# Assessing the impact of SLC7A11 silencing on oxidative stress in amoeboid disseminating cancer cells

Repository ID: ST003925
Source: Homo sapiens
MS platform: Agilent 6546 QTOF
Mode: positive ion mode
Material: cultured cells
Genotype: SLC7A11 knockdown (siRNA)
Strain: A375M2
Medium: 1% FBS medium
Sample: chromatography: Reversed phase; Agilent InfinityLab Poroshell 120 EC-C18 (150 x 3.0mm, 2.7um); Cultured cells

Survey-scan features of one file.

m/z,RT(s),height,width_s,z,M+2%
322.344,1041,5.4e3,13,-,-
391.326,1042,1.1e4,6,-,-
359.144,1042,6.6e3,5,-,-
392.329,1042,5.3e3,6,-,-
617.245,1042,5.1e3,9,1,-
574.457,1042,4.3e3,34,1,-
369.345,1042,3.8e3,6,-,-
305.170,1043,4.7e3,14,-,-
335.099,1043,4.6e3,153,-,-
824.606,1043,4.6e3,10,1,-
487.356,1043,4.4e3,53,1,-
256.262,1044,9.0e3,30,-,-
590.454,1044,5.0e3,10,-,-
329.133,1045,6.6e3,7,-,-
443.331,1045,5.0e3,77,-,-
327.175,1045,4.2e3,5,-,-
805.567,1045,4.0e3,6,-,-
475.322,1046,7.8e3,71,-,-
395.165,1047,1.4e4,14,-,-
353.340,1047,5.0e3,43,-,-
409.339,1047,4.7e3,6,-,-
251.125,1047,4.5e3,13,-,-
268.298,1048,1.5e4,6,1,-
348.324,1048,5.4e3,5,-,-
295.189,1049,6.6e3,8,-,-
546.349,1049,6.6e3,21,-,-
433.339,1049,5.7e3,6,-,-
393.148,1049,4.6e3,7,-,-
241.142,1050,1.1e4,5,-,-
339.152,1050,9.2e3,6,1,-
331.166,1050,7.9e3,7,-,-
269.136,1050,7.5e3,6,-,-
295.186,1050,6.2e3,6,-,-
135.079,1050,5.9e3,6,-,-
516.412,1050,5.3e3,46,-,-
329.227,1050,5.2e3,10,-,-
163.074,1050,4.2e3,5,-,-
107.085,1050,4.0e3,7,-,-
453.169,1051,1.6e4,7,1,-
181.121,1051,4.9e3,6,-,-
367.164,1051,4.7e3,6,-,-
482.358,1052,5.6e3,24,1,-
547.342,1052,4.7e3,18,-,-
399.269,1052,4.0e3,15,-,-
104.106,1053,8.8e3,38,-,-
468.304,1053,5.8e3,7,-,-
430.255,1053,5.7e3,5,-,-
325.319,1053,5.5e3,6,-,-
547.349,1053,4.7e3,19,1,-
415.305,1053,4.6e3,5,-,-
371.274,1053,3.9e3,29,-,-
321.128,1054,1.8e4,6,1,-
417.141,1054,7.2e3,6,-,-
490.288,1054,6.6e3,7,-,-
524.294,1054,4.7e3,13,-,-
409.180,1055,1.2e4,10,1,-
484.843,1055,5.0e3,7,2,-
1068.807,1055,4.6e3,22,-,-
806.557,1055,4.0e3,14,-,-
353.346,1056,5.9e3,5,1,-
571.363,1056,3.8e3,33,-,-
194.116,1057,5.5e3,5,-,-
569.380,1057,4.6e3,12,-,-
504.339,1057,4.5e3,24,-,-
351.174,1057,4.1e3,7,-,-
305.282,1058,1.1e4,49,-,-
335.217,1058,6.8e3,17,-,-
249.155,1058,5.0e3,68,-,-
462.831,1058,4.9e3,9,-,-
491.128,1058,3.8e3,4,-,-
919.472,1059,1.5e4,6,1,-
279.191,1059,4.1e3,13,-,-
546.349,1061,5.7e3,29,-,-
307.074,1061,4.8e3,5,-,-
771.515,1062,1.2e4,8,1,19
318.313,1062,1.1e4,5,-,-
235.131,1062,1.0e4,8,-,-
273.087,1062,6.9e3,6,-,-
319.316,1062,4.8e3,5,-,-
647.387,1063,1.4e4,7,1,13
789.419,1063,7.2e3,5,1,-
913.549,1063,4.6e3,5,-,-
623.312,1064,1.4e4,52,-,-
281.293,1064,6.5e3,7,-,-
304.310,1064,5.3e3,19,-,-
412.199,1064,4.7e3,18,-,-
928.729,1064,4.4e3,7,1,-
792.579,1064,4.0e3,5,-,-
929.713,1064,4.0e3,14,-,-
590.452,1065,6.6e3,64,-,-
314.282,1065,5.0e3,6,-,-
595.280,1066,5.7e3,24,-,-
556.392,1066,4.1e3,33,-,-
583.320,1066,4.1e3,45,-,-
307.222,1067,7.2e3,10,-,-
451.191,1067,6.0e3,7,-,-
481.266,1067,4.4e3,5,-,-
411.196,1068,1.7e4,18,-,-
249.108,1068,6.8e3,6,-,-
369.259,1068,4.4e3,21,-,-
539.206,1069,1.7e4,6,1,-
342.370,1069,1.2e4,6,1,-
423.196,1069,4.9e3,7,-,-
555.390,1070,1.5e4,66,-,-
315.154,1070,1.3e4,7,-,-
310.233,1070,1.2e4,7,1,-
624.315,1070,5.6e3,43,-,-
647.391,1070,5.4e3,6,-,-
700.507,1070,5.3e3,7,-,-
331.129,1070,4.0e3,8,-,-
555.375,1071,1.6e4,10,-,-
407.165,1073,9.6e3,4,-,-
417.279,1073,6.8e3,6,-,-
373.253,1073,6.0e3,6,1,-
313.178,1073,4.0e3,38,-,-
646.297,1074,4.1e3,48,-,-
487.357,1074,4.1e3,32,-,-
1068.812,1074,3.9e3,12,-,-
679.456,1074,3.8e3,17,-,-
285.202,1075,4.6e3,8,-,-
430.386,1075,4.3e3,24,-,-
264.897,1076,9.3e3,183,-,-
569.380,1077,5.3e3,13,-,-
959.643,1077,4.1e3,35,-,-
645.294,1078,9.5e3,52,-,-
945.658,1078,6.6e3,105,-,-
317.104,1078,5.5e3,52,-,-
475.233,1078,4.9e3,33,-,-
337.232,1079,7.9e3,8,1,-
782.560,1080,4.0e3,36,-,-
963.498,1082,1.2e4,6,1,-
493.246,1082,4.3e3,4,2,-
457.151,1082,4.2e3,6,-,-
487.359,1083,4.0e3,47,-,-
550.249,1084,7.6e3,6,-,-
249.181,1084,7.5e3,5,-,-
425.285,1084,6.7e3,16,1,-
528.268,1084,6.2e3,7,-,-
621.296,1084,5.2e3,12,-,-
300.287,1084,5.2e3,11,-,-
381.258,1085,1.3e4,8,-,-
539.242,1085,9.0e3,7,1,-
1069.787,1085,4.3e3,57,1,-
525.227,1086,1.5e4,13,1,-
415.299,1086,5.6e3,33,1,-
572.328,1087,6.9e3,20,1,-
548.271,1088,1.2e4,6,1,-
268.297,1088,8.1e3,5,-,-
621.297,1088,5.6e3,20,-,-
643.278,1088,5.0e3,29,-,-
520.247,1088,4.5e3,6,-,-
526.289,1089,1.0e4,7,1,-
807.542,1089,4.3e3,23,-,-
570.253,1089,3.9e3,7,-,-
312.360,1090,8.2e3,5,-,-
451.170,1090,6.4e3,6,-,-
931.670,1090,6.0e3,64,-,-
432.240,1090,5.7e3,69,-,-
393.285,1090,4.7e3,5,-,-
354.866,1090,4.6e3,68,-,-
1054.782,1090,4.0e3,12,-,-
495.217,1091,1.8e4,6,1,-
550.346,1091,5.5e3,18,1,-
303.153,1092,8.7e3,13,1,-
332.884,1092,4.3e3,42,-,-
283.261,1094,1.3e4,6,1,-
601.249,1094,8.1e3,7,1,-
434.228,1094,5.3e3,37,1,-
945.638,1094,4.9e3,9,-,-
303.061,1095,5.9e3,7,-,-
360.336,1095,4.3e3,16,-,-
337.102,1096,1.7e4,6,1,-
340.354,1096,6.6e3,6,1,-
400.340,1096,5.1e3,6,-,-
822.515,1096,3.9e3,46,-,-
422.259,1096,3.8e3,4,-,-
729.384,1097,1.2e4,6,1,-
546.253,1097,1.1e4,6,1,-
147.079,1097,8.8e3,6,-,-
361.271,1097,6.9e3,6,-,-
523.211,1097,6.0e3,5,-,-
475.233,1097,5.0e3,17,-,-
322.344,1097,5.0e3,18,-,-
853.510,1097,4.1e3,6,-,-
323.157,1098,1.9e4,7,1,-
823.309,1098,1.9e4,7,1,-
121.027,1098,1.9e4,54,-,-
459.131,1098,5.1e3,6,-,-
713.430,1098,3.8e3,7,1,-
453.369,1099,5.5e3,10,-,-
525.287,1099,4.0e3,31,-,-
431.238,1100,1.7e4,81,-,-
337.159,1100,6.6e3,14,-,-
437.342,1100,4.5e3,25,-,-
372.363,1101,1.2e4,60,-,-
820.515,1102,1.9e4,53,1,-
277.178,1102,6.0e3,8,-,-
221.116,1102,5.4e3,7,-,-
357.181,1102,4.0e3,6,-,-
407.164,1103,6.9e3,5,-,-
